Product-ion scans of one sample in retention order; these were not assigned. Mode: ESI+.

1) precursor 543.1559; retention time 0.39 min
159.0279(1000)  275.0754(205)
291.0697(149)

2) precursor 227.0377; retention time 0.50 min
69.0338(77)  84.0446(107)
84.0809(95)  111.0262(88)
116.0708(131)  126.0555(76)
139.0216(90)  181.0975(81)
185.0269(75)  227.0370(1000)

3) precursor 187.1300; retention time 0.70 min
55.9542(52)  70.0657(84)
83.0860(247)  88.0217(1000)
187.1269(376)

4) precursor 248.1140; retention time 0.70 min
84.9596(177)  174.9003(88)
192.9102(170)  210.9212(79)
215.0806(31)  217.0957(36)
224.9272(27)  230.1045(196)
244.9563(21)  248.1142(1000)

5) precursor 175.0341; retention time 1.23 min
88.0216(54)  133.9281(46)
146.0602(1000)  147.0642(198)
151.9380(124)  175.0345(152)

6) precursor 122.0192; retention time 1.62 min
56.9654(35)  79.0183(119)
84.9599(708)  88.0234(40)
97.0079(177)  99.0034(34)
102.9704(87)  122.0192(1000)

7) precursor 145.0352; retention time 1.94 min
84.9599(671)  86.0966(59)
97.0077(83)  102.9703(101)
121.9662(181)  122.0193(1000)

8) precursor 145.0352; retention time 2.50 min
84.9598(513)  97.0077(63)
102.9703(94)  121.9662(244)
122.0192(1000)

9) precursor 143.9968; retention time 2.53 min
84.9599(1000)  97.0079(51)
102.9704(172)  120.0237(176)
120.9809(52)  121.9662(40)
122.0193(197)

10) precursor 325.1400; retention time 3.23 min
146.0580(176)  184.0729(30)
202.0842(730)  261.0419(370)
284.0560(32)  325.1410(1000)

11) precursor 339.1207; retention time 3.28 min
70.0656(200)  75.0266(220)
122.0403(40)  181.9715(39)
251.7571(49)  269.9213(51)
289.1537(52)  339.1205(1000)

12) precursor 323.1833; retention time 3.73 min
241.0753(254)  259.0853(1000)
260.0899(52)  277.0953(585)
323.1875(171)

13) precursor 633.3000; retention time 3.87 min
91.9124(102)  140.0678(64)
254.0688(56)  308.0490(55)
383.1286(1000)  401.1359(506)
459.9100(66)  499.9286(65)
508.2123(271)  633.2954(234)

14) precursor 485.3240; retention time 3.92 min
51.9805(49)  351.2784(73)
485.3235(1000)

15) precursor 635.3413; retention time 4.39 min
140.0687(54)  148.0727(74)
196.8872(53)  202.0842(397)
206.0792(177)  327.1701(172)
331.1267(85)  331.1629(1000)
332.1673(72)  471.4870(66)

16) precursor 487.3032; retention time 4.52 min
76.0107(62)  80.9482(103)
232.2829(70)  427.2156(75)
469.2897(114)  487.2974(1000)

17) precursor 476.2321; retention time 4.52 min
63.0666(55)  84.9601(78)
183.2238(62)  435.2049(254)
453.2155(1000)

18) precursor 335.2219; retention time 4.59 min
81.0700(130)  109.1014(152)
147.1173(153)  159.1167(262)
201.1637(151)  253.1950(337)
271.2049(442)  299.2007(399)
317.2122(426)  335.2197(1000)

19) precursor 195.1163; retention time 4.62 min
58.0657(198)  71.9523(670)
72.9375(212)  112.9787(228)
113.9639(1000)  130.9893(226)
131.9744(569)  135.0443(612)
136.0479(62)  195.1181(536)

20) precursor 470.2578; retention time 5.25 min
171.1383(126)  429.2310(275)
447.2419(1000)  448.2451(167)

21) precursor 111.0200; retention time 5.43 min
55.0548(86)  56.9655(48)
77.9991(88)  87.0042(1000)
88.0042(333)  89.0022(49)
96.0093(96)  97.0097(179)

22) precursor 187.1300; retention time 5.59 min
83.0856(153)  88.0216(1000)
116.1071(402)  159.1162(75)
187.1265(357)

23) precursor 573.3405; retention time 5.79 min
146.0582(172)  148.0736(238)
202.0840(1000)  281.1639(42)
315.1677(585)  327.1682(272)
573.3441(65)

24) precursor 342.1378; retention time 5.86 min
96.1350(65)  161.1329(82)
163.9991(71)  189.0432(252)
201.0435(99)  232.0298(63)
301.1118(294)  319.0864(91)
319.1221(1000)  337.1331(293)

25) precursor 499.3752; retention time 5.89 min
90.9767(114)  129.9237(67)
158.9639(115)  165.9229(65)
194.0866(66)  226.9524(79)
499.3792(1000)

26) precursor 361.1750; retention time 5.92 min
62.9823(24)  83.0022(14)
137.0598(54)  150.0756(14)
246.9893(17)  296.7353(15)
321.1830(245)  334.9762(14)
343.1649(175)  361.1751(1000)

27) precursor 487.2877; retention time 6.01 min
55.0511(24)  56.0577(23)
91.9110(27)  124.0603(28)
129.9613(26)  200.1927(30)
487.2856(1000)

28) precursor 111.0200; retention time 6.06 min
77.9990(140)  87.0042(1000)
88.0044(469)  89.0020(48)
96.0096(79)  97.0097(230)

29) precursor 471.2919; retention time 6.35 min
58.9789(174)  77.9395(183)
106.0432(199)  156.9109(188)
446.8648(230)  471.2915(1000)

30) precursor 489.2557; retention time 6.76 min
80.9480(72)  90.9768(437)
91.9894(64)  177.8271(78)
324.7384(64)  354.6632(103)
368.7189(69)  398.1525(84)
421.2689(1000)  489.2569(112)

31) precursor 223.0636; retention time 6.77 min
57.0344(48)  58.0658(57)
73.0471(48)  119.0495(49)
153.9591(65)  163.0760(80)
178.1222(57)  207.0324(62)
209.0122(106)  223.0640(1000)

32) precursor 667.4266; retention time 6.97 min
345.1806(285)  345.2377(1000)
346.2393(107)  363.1896(120)

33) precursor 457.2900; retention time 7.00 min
115.0367(1000)  116.0403(132)
457.2911(691)

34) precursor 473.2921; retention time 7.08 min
64.9779(476)  91.9090(45)
113.9126(41)  129.9124(47)
187.1117(1000)  188.1163(62)
200.9522(313)  269.1907(67)
297.2281(46)

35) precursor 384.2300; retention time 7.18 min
91.9112(72)  146.9376(69)
164.0535(72)  221.1515(394)
222.1555(81)  270.9829(79)
343.2217(85)  384.2282(1000)

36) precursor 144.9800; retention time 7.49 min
62.9295(173)  103.9557(121)
121.9663(1000)  144.9822(51)

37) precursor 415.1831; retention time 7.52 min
64.9778(60)  90.9769(140)
347.1964(1000)  348.1982(120)

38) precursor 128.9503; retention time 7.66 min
77.0015(239)  85.0071(527)
86.0065(1000)  88.0759(399)
93.8719(52)  107.9675(57)
111.9683(231)  118.9675(73)
128.9531(252)

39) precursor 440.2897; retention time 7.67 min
90.9768(90)  186.0662(50)
187.0741(50)  192.9849(42)
198.7675(39)  277.2137(222)
347.4026(52)  426.0078(43)
428.0942(49)  440.2877(1000)

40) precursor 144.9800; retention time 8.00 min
62.9295(193)  103.9556(136)
121.9662(1000)  144.9823(53)

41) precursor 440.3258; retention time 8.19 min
90.9766(62)  91.9139(32)
158.0340(198)  305.2810(110)
440.3268(1000)

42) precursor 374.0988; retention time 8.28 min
73.0473(332)  90.9770(112)
91.0575(1000)  92.0568(74)
93.0544(310)  286.0104(92)
287.0081(270)  288.0089(216)
357.0679(222)  358.0687(75)

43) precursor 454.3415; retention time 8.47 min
67.0129(6)  91.9138(8)
172.0495(138)  213.0901(25)
244.8331(7)  305.2809(121)
306.2866(7)  426.9124(6)
431.7374(8)  454.3420(1000)

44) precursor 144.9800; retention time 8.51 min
62.9295(194)  103.9557(113)
121.9663(1000)  144.9823(60)

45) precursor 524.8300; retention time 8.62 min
58.9773(45)  154.0791(54)
166.9187(48)  182.2003(51)
184.8892(1000)  252.8763(554)
281.3132(50)  320.8642(273)
435.5247(53)  497.0498(64)

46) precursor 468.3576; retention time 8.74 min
80.9479(11)  136.0587(10)
184.8897(10)  186.0657(122)
305.2808(115)  468.3580(1000)

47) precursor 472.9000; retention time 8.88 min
64.9779(1000)  90.9769(117)
200.9524(712)

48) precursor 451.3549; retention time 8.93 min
65.0902(80)  68.8869(82)
184.8896(109)  253.1032(77)
299.8760(78)  451.3565(1000)

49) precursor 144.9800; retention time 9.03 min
62.9295(191)  103.9556(119)
121.9662(1000)  144.9822(57)

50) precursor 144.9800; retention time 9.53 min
62.9295(179)  103.9557(131)
121.9662(1000)  144.9821(60)

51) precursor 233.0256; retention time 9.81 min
87.9772(471)  104.0084(1000)
147.0148(317)  174.1283(102)

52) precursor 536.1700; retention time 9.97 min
73.0472(110)  91.0574(195)
149.0450(196)  167.0555(449)
239.0952(94)  281.0509(124)
299.0614(1000)  300.0618(122)
344.9765(121)  415.0369(86)

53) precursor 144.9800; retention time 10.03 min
62.9295(195)  103.9556(114)
121.9662(1000)  144.9822(58)

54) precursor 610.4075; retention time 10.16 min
91.9125(71)  457.2565(185)
569.3813(1000)  570.3857(186)

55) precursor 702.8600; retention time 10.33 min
90.9768(601)  138.1696(44)
158.9644(563)  226.9520(1000)
249.0847(43)  362.9261(80)

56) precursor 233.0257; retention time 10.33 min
61.9636(47)  79.9832(56)
87.9770(592)  98.9172(49)
104.0084(1000)  105.0038(83)
127.0176(51)  136.9774(50)
147.0143(120)

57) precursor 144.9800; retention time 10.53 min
62.9295(190)  103.9556(112)
121.9663(1000)  144.9823(59)

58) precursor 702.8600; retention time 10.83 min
90.9767(565)  150.0176(48)
158.9642(596)  206.9946(52)
226.9515(1000)  245.1504(50)
533.3739(45)  549.5221(53)
670.9379(52)

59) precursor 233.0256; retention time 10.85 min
87.9771(618)  104.0084(1000)
105.0037(133)  129.9395(66)
144.9715(66)  147.0140(255)
174.1282(121)  204.0870(67)

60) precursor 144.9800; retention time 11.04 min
62.9295(194)  103.9557(114)
121.9663(1000)  144.9822(61)

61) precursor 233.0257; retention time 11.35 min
87.9773(565)  104.0084(1000)
105.0035(61)  147.0143(298)
174.1268(109)

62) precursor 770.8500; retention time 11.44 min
53.9201(44)  63.0386(50)
90.9769(478)  158.9642(519)
165.1331(59)  226.9519(1000)
269.1695(69)  667.9488(74)

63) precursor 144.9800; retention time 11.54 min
62.9295(193)  103.9557(120)
121.9663(1000)  144.9823(67)

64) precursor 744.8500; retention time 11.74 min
64.9778(555)  200.9524(1000)
226.9527(43)  336.9268(268)

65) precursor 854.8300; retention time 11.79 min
64.9778(468)  90.9766(94)
158.9641(86)  168.9185(57)
174.9531(1000)  200.9524(601)
242.9408(221)  310.9274(428)
378.9170(287)  446.9017(79)

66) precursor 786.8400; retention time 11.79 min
64.9779(330)  90.9768(193)
91.9106(80)  158.9646(140)
174.9530(1000)  200.9523(527)
226.9517(136)  242.9405(169)
310.9278(364)  378.9164(204)

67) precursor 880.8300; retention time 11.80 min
64.9778(516)  90.9768(148)
158.9644(100)  200.9524(1000)
226.9517(102)  336.9277(239)

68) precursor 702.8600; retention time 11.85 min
54.0713(57)  54.9256(43)
56.0801(51)  90.9767(711)
158.9645(592)  226.9520(1000)
362.9277(102)  664.5732(67)

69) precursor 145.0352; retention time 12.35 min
62.9294(72)  84.9599(285)
97.0076(60)  102.9705(43)
103.9558(48)  121.9663(380)
122.0194(1000)

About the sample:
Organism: Rattus norvegicus
Mass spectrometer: Q Exactive
Study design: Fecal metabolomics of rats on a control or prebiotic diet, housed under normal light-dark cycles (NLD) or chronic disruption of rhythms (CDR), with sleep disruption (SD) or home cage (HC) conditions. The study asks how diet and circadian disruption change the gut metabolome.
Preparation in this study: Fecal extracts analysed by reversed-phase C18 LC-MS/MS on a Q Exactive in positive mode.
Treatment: control diet
Material: feces
Setting: chronic disruption of rhythms
Dataset: ONR Primary - Rat - fecal
MassIVE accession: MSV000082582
